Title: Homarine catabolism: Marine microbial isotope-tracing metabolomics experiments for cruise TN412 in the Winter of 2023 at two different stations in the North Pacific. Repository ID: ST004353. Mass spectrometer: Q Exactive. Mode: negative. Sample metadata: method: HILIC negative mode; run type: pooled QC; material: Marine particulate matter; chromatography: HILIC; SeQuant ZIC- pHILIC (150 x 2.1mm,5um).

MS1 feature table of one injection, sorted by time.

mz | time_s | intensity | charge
473.284 | 491 | 4.0e4 | -
173.957 | 491 | 2.9e4 | -
82.960 | 492 | 4.7e4 | -
96.008 | 492 | 3.6e4 | -
65.013 | 493 | 3.7e4 | -
119.034 | 495 | 4.6e4 | -
129.055 | 495 | 3.8e4 | -
220.887 | 496 | 3.4e4 | -
180.958 | 497 | 4.0e4 | -
215.010 | 497 | 3.1e4 | -
109.040 | 498 | 1.3e5 | -
146.965 | 499 | 6.9e4 | -
312.012 | 499 | 4.3e4 | -
159.029 | 499 | 1.0e5 | -
94.992 | 500 | 3.3e4 | -
96.984 | 500 | 2.7e4 | -
129.018 | 501 | 2.9e4 | -
78.966 | 501 | 2.5e4 | -
61.036 | 502 | 7.3e4 | -
61.017 | 503 | 1.1e5 | -
98.024 | 503 | 8.0e4 | -
150.016 | 503 | 7.8e4 | -
162.041 | 505 | 1.7e5 | -
141.001 | 505 | 1.0e5 | -
213.013 | 505 | 4.6e4 | -
190.009 | 505 | 2.8e4 | -
180.958 | 506 | 3.1e4 | -
267.074 | 507 | 4.5e4 | -
134.048 | 507 | 4.4e4 | -
167.053 | 507 | 3.3e4 | -
182.931 | 507 | 3.2e4 | -
188.092 | 507 | 3.0e4 | -
91.029 | 508 | 2.0e5 | -
65.013 | 508 | 1.6e5 | -
82.040 | 508 | 1.3e5 | -
86.024 | 508 | 7.1e4 | -
133.051 | 508 | 6.4e4 | -
327.986 | 508 | 4.0e4 | -
165.991 | 508 | 3.0e4 | -
111.019 | 508 | 2.8e4 | -
115.075 | 509 | 1.7e5 | -
139.975 | 509 | 4.3e4 | -
244.906 | 509 | 3.6e4 | -
129.031 | 509 | 3.3e4 | -
123.829 | 509 | 2.6e4 | -
99.044 | 509 | 2.5e4 | -
61.017 | 510 | 1.6e5 | -
355.099 | 510 | 3.3e4 | -
268.071 | 510 | 3.3e4 | -
377.143 | 510 | 3.2e4 | -
126.986 | 511 | 5.7e4 | -
61.002 | 511 | 1.7e5 | -
109.040 | 512 | 1.3e5 | -
239.113 | 512 | 2.7e4 | -
226.938 | 513 | 3.0e4 | -
139.016 | 514 | 2.3e5 | -
61.017 | 514 | 1.0e5 | -
109.005 | 514 | 6.7e4 | -
143.071 | 514 | 2.9e4 | -
95.979 | 515 | 1.3e5 | -
157.011 | 515 | 4.0e4 | -
221.154 | 515 | 3.4e4 | -
125.994 | 515 | 3.2e4 | -
114.935 | 517 | 5.4e4 | -
91.021 | 519 | 2.1e5 | -
61.004 | 519 | 4.8e4 | -
203.083 | 519 | 2.9e4 | -
78.966 | 520 | 2.6e4 | -
143.107 | 521 | 1.2e5 | -
138.019 | 521 | 6.4e4 | -
93.017 | 521 | 3.8e4 | -
96.984 | 521 | 3.4e4 | -
106.040 | 522 | 1.1e5 | -
167.053 | 522 | 3.2e4 | -
117.018 | 523 | 4.4e4 | -
166.957 | 523 | 3.6e4 | -
283.630 | 523 | 3.8e4 | -
107.049 | 523 | 3.1e4 | -
116.933 | 523 | 2.7e4 | -
157.050 | 523 | 2.2e4 | -
94.992 | 524 | 3.4e4 | -
101.060 | 525 | 1.5e5 | -
188.092 | 525 | 3.1e4 | -
220.887 | 526 | 3.6e4 | -
336.328 | 526 | 3.4e4 | -
156.942 | 527 | 4.3e4 | -
215.010 | 527 | 3.8e4 | -
61.002 | 528 | 1.3e5 | -
170.996 | 528 | 1.2e5 | -
129.031 | 528 | 4.0e4 | -
127.947 | 528 | 3.2e4 | -
168.050 | 529 | 1.3e5 | -
144.975 | 529 | 2.9e4 | -
180.052 | 530 | 1.5e5 | -
122.967 | 531 | 8.7e4 | -
61.005 | 531 | 5.2e4 | -
171.138 | 531 | 4.2e4 | -
155.001 | 531 | 3.1e4 | -
75.993 | 531 | 3.0e4 | -
154.087 | 531 | 2.6e4 | -
146.045 | 532 | 7.8e4 | -
61.027 | 533 | 6.7e4 | -
114.935 | 533 | 4.9e4 | -
194.906 | 534 | 6.0e4 | -
293.177 | 535 | 4.5e4 | -
78.966 | 535 | 2.7e4 | -
72.008 | 535 | 4.0e4 | -
226.936 | 535 | 2.8e4 | -
212.017 | 537 | 6.2e4 | -
244.906 | 537 | 4.5e4 | -
199.170 | 538 | 3.6e4 | -
102.055 | 539 | 1.1e5 | -
139.016 | 540 | 1.3e5 | -
95.985 | 540 | 3.6e4 | -
112.998 | 540 | 2.5e4 | -
116.933 | 541 | 3.9e4 | -
211.278 | 541 | 3.6e4 | -
283.630 | 542 | 4.0e4 | -
172.024 | 543 | 1.1e5 | -
114.935 | 543 | 4.8e4 | -
61.002 | 544 | 2.2e5 | -
95.979 | 545 | 1.6e5 | -
133.015 | 545 | 4.7e4 | -
173.957 | 545 | 4.0e4 | -
336.328 | 545 | 3.1e4 | -
107.049 | 545 | 2.8e4 | -
109.005 | 546 | 5.3e4 | -
82.960 | 546 | 4.6e4 | -
154.947 | 547 | 1.8e5 | -
238.128 | 547 | 4.1e4 | -
117.928 | 547 | 4.0e4 | -
157.011 | 547 | 3.8e4 | -
250.037 | 547 | 3.4e4 | -
96.969 | 547 | 3.1e4 | -
220.887 | 547 | 2.6e4 | -
83.024 | 548 | 1.2e5 | -
91.029 | 548 | 8.7e4 | -
65.013 | 548 | 8.4e4 | -
212.132 | 548 | 4.4e4 | -
312.012 | 549 | 3.9e4 | -
215.010 | 549 | 3.5e4 | -
77.968 | 549 | 3.5e4 | -
293.177 | 549 | 3.0e4 | -
76.990 | 550 | 4.1e4 | -
108.995 | 550 | 3.8e4 | -
134.960 | 550 | 3.0e4 | -
127.947 | 550 | 2.9e4 | -
137.035 | 551 | 1.2e5 | -
161.045 | 551 | 4.0e4 | -
160.949 | 551 | 3.0e4 | -
287.993 | 551 | 2.9e4 | -
144.975 | 552 | 3.5e4 | -
93.045 | 553 | 1.0e5 | -
129.091 | 553 | 9.6e4 | -
117.018 | 553 | 3.5e4 | -
228.932 | 553 | 3.4e4 | -
159.066 | 553 | 3.0e4 | -
86.024 | 554 | 4.0e4 | -
145.123 | 554 | 2.8e4 | -
148.112 | 555 | 4.0e4 | -
61.005 | 556 | 4.5e4 | -
166.957 | 556 | 2.9e4 | -
95.975 | 557 | 8.4e4 | -
140.071 | 557 | 3.5e4 | -
253.093 | 558 | 1.5e5 | -
272.019 | 558 | 4.8e4 | -
174.954 | 558 | 2.4e4 | -
96.976 | 558 | 1.0e5 | -
103.998 | 558 | 8.6e4 | -
180.958 | 558 | 7.4e4 | -
124.990 | 558 | 3.3e4 | -
560.877 | 558 | 2.5e4 | -
140.965 | 559 | 8.7e4 | -
246.930 | 559 | 3.5e4 | -
109.040 | 559 | 2.4e4 | -
95.985 | 559 | 2.2e4 | -
250.037 | 560 | 3.9e4 | -
132.983 | 560 | 3.1e4 | -
116.071 | 561 | 8.1e4 | -
268.071 | 561 | 3.9e4 | -
96.984 | 561 | 3.2e4 | -
107.049 | 562 | 3.7e4 | -
87.008 | 562 | 3.4e4 | -
61.017 | 563 | 2.2e5 | -
146.045 | 563 | 4.1e4 | -
163.896 | 566 | 1.1e5 | -
96.959 | 566 | 3.7e4 | -
151.025 | 567 | 1.8e5 | -
75.993 | 567 | 4.3e4 | -
86.024 | 567 | 4.1e4 | -
117.018 | 568 | 3.0e4 | -
120.908 | 569 | 5.6e4 | -
101.023 | 569 | 5.4e4 | -
114.935 | 569 | 4.4e4 | -
118.910 | 570 | 5.9e4 | -
267.963 | 570 | 3.8e4 | -
208.110 | 573 | 5.8e4 | -
267.920 | 575 | 1.9e5 | -
198.799 | 575 | 1.4e5 | -
286.731 | 575 | 5.2e4 | -
